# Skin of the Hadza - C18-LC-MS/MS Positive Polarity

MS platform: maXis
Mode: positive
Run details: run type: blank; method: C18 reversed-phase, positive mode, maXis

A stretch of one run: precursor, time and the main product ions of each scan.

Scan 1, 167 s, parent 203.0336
84.9587 59
97.9983 53
116.9746 34
130.0872 32
133.9984 24
143.0080 19
143.1079 34
143.9994 100
144.9966 38
160.9718 31
160.9895 27
162.0070 53
163.0089 38
164.0029 23
179.9767 24
180.0155 44
184.9693 27
187.0056 29
189.1241 38
196.9884 22
199.1485 41
200.1008 25

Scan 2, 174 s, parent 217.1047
96.9364 32
99.0819 21
101.0588 17
139.8540 13
143.9989 19
153.9740 25
158.0091 16
158.9276 27
176.0641 23
176.1512 8
176.9290 25
176.9516 25
183.0061 25
193.0349 12
194.9424 21
198.0391 19
201.1147 20
204.9846 2
211.9600 42
213.9940 29
217.1062 100

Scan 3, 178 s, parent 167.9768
84.9585 45
86.9706 18
98.0022 16
98.9545 58
102.9644 15
110.0069 21
114.9535 21
116.9638 11
125.9824 36
126.0017 10
139.9809 20
142.9533 2
143.9978 34
144.9619 39
149.9375 13
149.9691 19
151.0936 18
151.1376 17
162.0041 21
167.9757 100

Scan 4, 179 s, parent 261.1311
125.0350 4
144.0012 11
159.0604 11
159.9719 4
162.0077 19
163.1256 14
172.0952 16
177.0547 12
183.0463 17
185.1126 10
197.0135 19
201.0215 17
201.0892 4
203.0336 5
207.1449 11
216.0141 12
219.9710 25
221.0486 20
235.0593 11
237.9671 9
243.1351 14
261.1332 100

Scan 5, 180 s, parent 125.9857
84.9599 100
85.1006 60
85.9575 81
91.0085 89
103.0290 56
116.9703 31

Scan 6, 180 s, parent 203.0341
95.0895 42
98.9750 35
109.9923 37
118.0673 23
132.9762 25
143.9970 56
145.0002 34
146.0555 31
158.0765 23
159.0679 25
159.9686 31
162.0069 100
163.0019 39
166.0333 34
171.0613 26
177.9898 26
180.0187 63
181.9945 34
182.0954 19
185.0802 24
200.1036 49
203.0307 24

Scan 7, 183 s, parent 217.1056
133.9847 17
135.0570 28
151.9332 24
173.9888 24
176.9358 20
181.0774 4
186.9269 24
191.0073 15
195.9519 16
203.1017 26
211.9658 31
217.1045 100

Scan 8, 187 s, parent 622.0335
210.9078 20
289.9447 27
353.1490 26
364.8680 17
384.8832 27
413.9894 24
425.9054 22
443.1619 18
444.8250 23
456.0022 19
456.8092 20
466.0381 21
475.9881 16
477.9855 16
503.1139 17
508.7396 19
526.0915 19
548.4316 25
559.1127 23
563.1960 20
617.1616 18
622.0296 100

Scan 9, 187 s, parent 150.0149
91.9823 53
92.0472 7
99.0048 65
105.0286 74
122.0145 47
123.0180 75
130.9642 100
132.0054 71
139.9810 68

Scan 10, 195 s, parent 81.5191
79.0166 100
79.2757 15
79.5096 14

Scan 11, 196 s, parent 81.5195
79.0182 100

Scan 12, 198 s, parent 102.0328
79.0175 34
84.9557 10
87.9057 5
88.0226 100
91.0254 9
97.0282 37

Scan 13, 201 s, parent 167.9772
85.1113 13
102.9681 42
105.9654 39
110.0899 33
121.9721 52
125.0589 36
125.9840 50
126.0615 37
126.9515 43
127.9773 35
138.9823 23
139.9807 64
140.9818 61
143.9968 100
144.9613 52
146.0333 30
147.0682 37
150.9000 36
150.9391 36
151.0319 34
151.0954 93
167.9769 50

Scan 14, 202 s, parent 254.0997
87.0388 38
89.0611 34
98.9824 44
120.0866 53
134.9615 39
161.0215 51
172.0936 78
173.1000 32
186.1031 52
194.0379 28
194.0739 44
207.1726 25
211.0539 41
212.0023 32
213.0109 41
219.1216 58
239.1467 100
240.9657 66
247.0871 35

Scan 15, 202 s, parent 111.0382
79.0137 43
79.9532 28
87.0052 38
88.0210 11
89.0199 15
96.0064 41
97.0276 50
99.0160 100
106.0063 31
106.1312 21
109.0762 16

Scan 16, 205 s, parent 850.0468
224.1572 31
292.3664 48
368.9269 42
375.7402 50
392.1362 35
425.9087 33
429.8238 35
451.9432 36
490.9594 34
578.7485 39
616.0200 34
618.8211 34
657.7800 39
667.7814 35
697.1301 35
700.6755 37
715.8740 36
716.6881 36
750.0022 44
766.3760 31
807.9974 100
850.0399 95

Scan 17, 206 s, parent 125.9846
84.9602 100
100.0559 4
100.9868 48
102.9704 24
102.9906 73
103.0713 18
113.0302 53
124.0033 37

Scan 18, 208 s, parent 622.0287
124.0254 40
171.9516 45
307.9095 35
318.9544 43
333.9488 40
371.9460 37
395.1023 42
400.8135 39
415.9721 39
417.8354 35
426.3641 38
446.1879 36
477.9873 45
485.3586 39
494.5826 39
506.1006 32
520.9954 38
522.9349 38
532.9529 35
539.9753 35
599.8093 41
622.0292 100

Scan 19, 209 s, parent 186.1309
89.0445 13
97.9902 13
99.0611 18
116.0023 14
118.9415 19
118.9719 14
119.9737 13
127.0923 23
128.9850 13
135.0774 10
135.9964 12
143.0886 17
143.9946 38
144.9545 11
145.1052 23
163.1157 100
167.9780 10
174.9890 19
180.0137 12
181.0021 18
181.1234 25
186.1308 27

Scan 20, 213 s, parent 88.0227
79.0177 79
86.0240 100
88.0197 77

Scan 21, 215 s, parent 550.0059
115.9586 100
133.9683 44
161.0094 61
252.1640 60
262.0139 51
311.9661 64
319.9528 60
322.9827 50
335.0161 72
395.9839 93
426.4583 60
454.5205 88
460.5379 50
467.8843 71
471.0030 60
487.9372 48
488.0470 58
509.4829 47
510.0126 64
519.0024 57
526.9885 59
530.8708 61

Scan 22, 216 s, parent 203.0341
84.9557 34
119.9651 38
123.0442 38
128.9332 55
131.9783 36
132.0857 33
143.0697 43
143.9970 100
144.9737 52
158.0513 49
160.9792 32
162.9731 53
180.0224 41
180.9541 33
181.0156 31
185.0232 26
188.1272 59
194.0553 4
197.0105 37
200.0134 44

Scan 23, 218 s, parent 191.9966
94.9423 27
97.9905 15
119.0026 32
119.1566 12
126.9505 32
128.0162 28
133.9640 24
137.9700 29
139.9798 27
140.9848 18
149.9675 68
151.9454 15
167.9774 100
168.9824 30
169.9477 35
169.9917 25
172.9728 19
175.0447 16
176.9834 48
177.9820 26

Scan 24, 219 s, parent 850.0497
125.0327 52
245.9362 27
302.1802 26
315.0536 29
424.7442 30
451.9601 27
464.5277 34
467.3386 25
563.9661 26
620.3007 35
622.7642 36
659.2289 31
664.2564 27
690.8032 38
694.0049 30
726.7347 23
791.1487 23
807.9989 100
808.1661 31
808.9937 38
815.5020 29
850.0452 47

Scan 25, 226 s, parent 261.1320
143.9936 22
153.0228 13
160.9866 22
161.9214 2
162.0150 16
167.0619 7
168.9715 12
171.0714 17
189.1183 17
197.0215 11
204.9158 4
213.1160 14
219.0604 13
221.0413 27
221.9999 12
227.1525 27
237.0812 14
245.0948 9
261.1297 100

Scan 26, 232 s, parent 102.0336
79.0160 59
87.9971 12
88.0214 100
90.9725 3
91.0256 11
92.0394 7
92.1177 9
97.0264 30
97.0597 3
97.8547 3
99.0126 3
99.8830 3
100.0341 15

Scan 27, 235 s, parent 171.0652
98.9573 59
107.9935 20
113.9602 58
115.9212 48
116.9661 49
131.0074 47
131.9329 51
132.0074 64
133.9709 56
136.0709 66
149.0649 50
150.0155 47
153.1536 49
160.0676 12
171.0682 100

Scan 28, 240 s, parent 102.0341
79.0177 40
79.0354 10
84.9598 29
88.0210 100
89.0279 25
91.0238 28
95.0567 30
97.0295 38
100.0322 19

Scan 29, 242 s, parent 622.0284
243.9393 67
254.9541 78
265.9105 79
272.9430 100
296.9677 66
302.9142 90
309.9548 91
313.0708 76
334.3554 84
351.9676 66
370.9509 66
393.9702 81
400.9939 96
427.9845 66
465.1634 66
474.0213 70
490.9211 72
511.1106 97
524.4335 84
541.0125 60
579.3194 67
603.7910 94

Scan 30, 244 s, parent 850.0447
83.0207 62
143.0509 47
269.1293 55
278.9765 51
370.9732 41
383.8072 44
451.9478 44
461.7257 54
563.7902 45
587.0676 42
587.9398 45
593.8068 41
617.8231 44
619.0344 46
655.9718 55
675.9850 75
722.0372 42
749.3878 43
807.9916 100
808.9810 44
810.0129 50
850.0449 68

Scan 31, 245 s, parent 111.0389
79.0194 25
83.0461 52
87.0033 47
88.0218 42
96.0263 46
97.0271 100
107.0143 48

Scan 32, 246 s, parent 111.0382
79.0194 81
87.0003 74
88.0213 72
91.0256 52
95.0255 60
97.0285 100
97.9510 47
98.0101 27
99.0136 66
99.9307 60
101.0548 29
109.0311 85

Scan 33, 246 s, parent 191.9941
94.9674 37
99.9605 29
113.0599 38
113.9856 33
119.0459 29
121.9727 32
132.0995 37
135.8575 50
138.9548 33
139.0040 30
139.9809 44
146.9807 41
149.9502 38
151.9747 29
157.9840 50
158.0240 24
167.9777 100
168.9739 38
169.9564 79
172.9565 27
174.9551 34
181.0506 32

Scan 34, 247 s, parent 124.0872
107.0637 27
122.0452 20
124.0871 100

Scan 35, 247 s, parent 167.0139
84.9565 48
102.9645 26
124.0857 99
125.0707 35
125.0907 32
125.9856 100
139.9833 39
143.9950 68
144.9572 28
148.0954 21
149.0381 35
149.0794 27
149.9471 25
151.0913 34
158.0191 45
159.0028 47

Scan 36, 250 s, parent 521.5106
184.9395 38
188.1028 57
207.9670 43
255.9004 40
258.9659 37
295.9845 38
380.8641 45
388.9774 44
392.1836 38
395.4860 36
419.1331 47
433.9433 67
450.9633 34
451.4786 56
453.9194 37
453.9659 34
455.0680 43
458.4332 42
467.0595 35
479.3071 36
498.4955 100
498.9966 40

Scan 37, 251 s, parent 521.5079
109.0540 60
156.1006 52
236.9655 47
260.8733 40
303.0210 34
328.1780 49
342.8902 43
344.6743 57
392.8654 32
410.8632 43
421.2487 48
437.7874 41
452.4892 48
460.0612 38
462.0036 33
464.4898 37
477.6724 63
503.1985 39
503.9167 74
507.5001 100
517.1506 58
519.2552 32

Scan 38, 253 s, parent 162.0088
101.9464 32
107.0490 51
116.9619 41
117.9596 46
125.9864 100
135.0779 41
138.9934 52
139.0849 26
139.9808 39
143.9957 39
144.9957 92
145.0388 40
151.0011 47
151.0646 60
160.0578 72

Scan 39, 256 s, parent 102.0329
78.9804 16
79.0158 84
80.0192 15
84.9648 10
86.8704 8
88.0211 100
91.0292 22
95.0331 17
97.0282 35

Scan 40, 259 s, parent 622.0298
166.8772 46
269.0606 39
283.0323 50
309.9505 41
331.9504 76
339.9912 54
349.9613 42
352.9468 56
358.0035 43
360.8833 48
374.0543 39
417.9779 66
423.7984 41
431.1976 40
449.9969 39
461.2897 40
477.9804 45
547.1976 48
559.0226 39
576.4838 49
580.9174 40
622.0210 100

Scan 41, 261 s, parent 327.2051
81.9914 17
87.0430 14
136.0712 15
153.1611 17
182.9309 19
186.0798 19
201.0838 23
202.1113 16
205.9309 30
214.1208 100
215.1239 34
232.1373 18
235.9903 14
238.0778 17
240.2609 13
243.1572 16
267.2639 21
276.9548 22
285.0735 13
286.2731 16
294.1885 21
303.0869 23

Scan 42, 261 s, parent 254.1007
98.9909 25
131.0711 55
138.1312 21
139.0323 22
143.9870 26
171.9859 22
172.0991 60
173.0984 25
182.0044 26
195.1263 17
209.1157 17
212.9803 34
214.0057 18
214.1223 100
215.1209 19
218.7669 21
229.9937 22
232.1411 37
233.0491 16
236.2224 21
239.1449 22
254.1038 59

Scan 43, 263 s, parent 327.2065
101.0970 25
114.0878 43
136.0711 19
160.9823 26
162.8823 28
163.0067 33
165.1382 18
189.1245 18
192.8834 28
212.0936 18
213.0705 17
213.1111 19
214.1231 100
215.1272 18
231.0759 22
249.1118 16
251.9567 19
267.2739 21
285.0100 19
285.1812 16
291.0803 16
306.0574 26

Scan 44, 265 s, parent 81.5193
79.0172 100

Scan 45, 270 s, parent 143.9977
84.9618 36
86.0557 14
102.9735 60
103.0518 55
104.0108 30
104.0574 33
108.9611 58
114.0903 39
120.0553 46
121.9646 44
122.0202 100
131.9648 80
140.0452 46
143.9998 55

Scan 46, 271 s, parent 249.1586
97.9948 25
115.1203 40
136.0713 100
137.0739 27
180.0682 33
187.1342 22
191.0244 14
198.1322 38
207.0571 21
207.1258 17
224.0511 26
229.9250 25
233.8761 8

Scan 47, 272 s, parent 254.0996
95.0858 25
99.0780 27
137.9644 24
152.9767 45
154.1075 23
172.0994 92
175.0475 26
186.9896 34
191.0075 35
191.9567 22
199.9522 28
203.0396 23
206.9337 23
211.0177 20
212.0060 62
213.9844 28
214.1124 26
215.0018 33
220.9870 25
239.1529 29
248.0022 21
254.1005 100

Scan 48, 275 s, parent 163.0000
84.9577 78
99.9844 59
101.9522 100
121.9705 60
125.9951 68
138.0517 76
139.9835 79
140.9801 18
149.0649 88

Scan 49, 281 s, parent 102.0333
79.0182 40
88.0212 100
90.9914 30
97.0284 31
99.9943 10
100.0300 35
100.0917 8

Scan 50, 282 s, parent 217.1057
106.0334 26
115.9597 20
117.9162 19
152.9960 33
158.0790 20
159.9795 13
163.8120 3
169.9475 26
170.0512 17
176.0455 25
178.0243 28
184.0160 21
186.1067 28
187.0327 18
192.9796 26
194.0859 19
196.0352 6
196.0742 26
205.8907 29
206.0276 23
217.1064 100

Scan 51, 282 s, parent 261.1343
93.9086 3
98.9769 25
99.0422 22
113.0620 6
114.9833 3
125.0350 24
140.9942 23
143.9988 20
145.0026 28
159.1733 3
162.0077 31
167.9628 22
178.9885 9
187.1252 31
198.0026 28
204.0178 22
204.0405 18
219.9445 16
227.1649 32
258.7388 13
259.1195 28
261.1330 100

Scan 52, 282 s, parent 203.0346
82.0273 29
112.8422 3
138.9993 28
141.8264 3
143.9957 59
144.9948 52
160.9642 23
160.9819 26
162.0068 100
163.0037 8
163.9978 28
172.7949 3
178.1198 35
180.0167 25
187.9502 40

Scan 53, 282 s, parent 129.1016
86.9632 33
118.0069 49
118.0371 100
127.0484 64
129.0991 42

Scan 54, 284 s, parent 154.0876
96.9951 76
113.0704 76
114.0917 72
125.0261 96
125.0594 100
125.9615 82
127.1201 22
144.1276 46
149.1036 10

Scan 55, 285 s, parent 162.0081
80.9451 27
117.9054 37
121.9705 44
125.9839 27
138.9900 44
139.9808 30
143.9971 26
145.0003 34
162.0063 100

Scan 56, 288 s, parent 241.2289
129.1051 23
152.9963 28
154.0334 13
161.8359 4
172.1007 35
178.9942 22
180.9706 33
193.8758 17
197.0585 12
197.9526 4
198.2268 33
199.2246 33
199.9802 30
200.0196 36
200.2024 35
213.0035 33
213.1951 35
239.0975 46
241.2271 100

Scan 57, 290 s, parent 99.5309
80.0142 69
82.0167 69
88.0249 100
91.9405 22
97.0306 87
98.0044 66

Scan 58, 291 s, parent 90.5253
79.0166 100
79.1080 15
88.0210 78
88.5185 33
90.5238 39

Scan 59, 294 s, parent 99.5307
88.0220 48
89.0392 42
97.0280 100

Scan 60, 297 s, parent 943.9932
125.0287 34
224.0776 31
241.0354 32
260.1582 29
302.3368 35
396.7653 32
496.1996 27
498.7450 43
512.7798 29
530.7449 36
539.3215 38
580.9719 38
728.9041 33
735.8934 32
746.0624 31
820.8392 31
847.1464 35
849.6829 28
870.5804 27
880.4990 29
893.7635 29
943.9958 100

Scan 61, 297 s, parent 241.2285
113.0581 37
126.1383 51
129.0533 29
136.0897 30
136.1106 21
136.1268 10
159.9648 30
181.0109 30
181.1902 18
195.9356 25
198.2187 33
202.9548 17
203.0115 35
216.0878 29
217.9593 33
224.1282 32
227.9453 38
235.0600 27
237.0975 20
241.2285 100

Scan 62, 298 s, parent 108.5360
87.0038 77
87.0173 61
96.0150 100
97.0248 84
98.0114 79

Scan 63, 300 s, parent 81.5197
78.9844 30
79.0163 100
79.5190 48
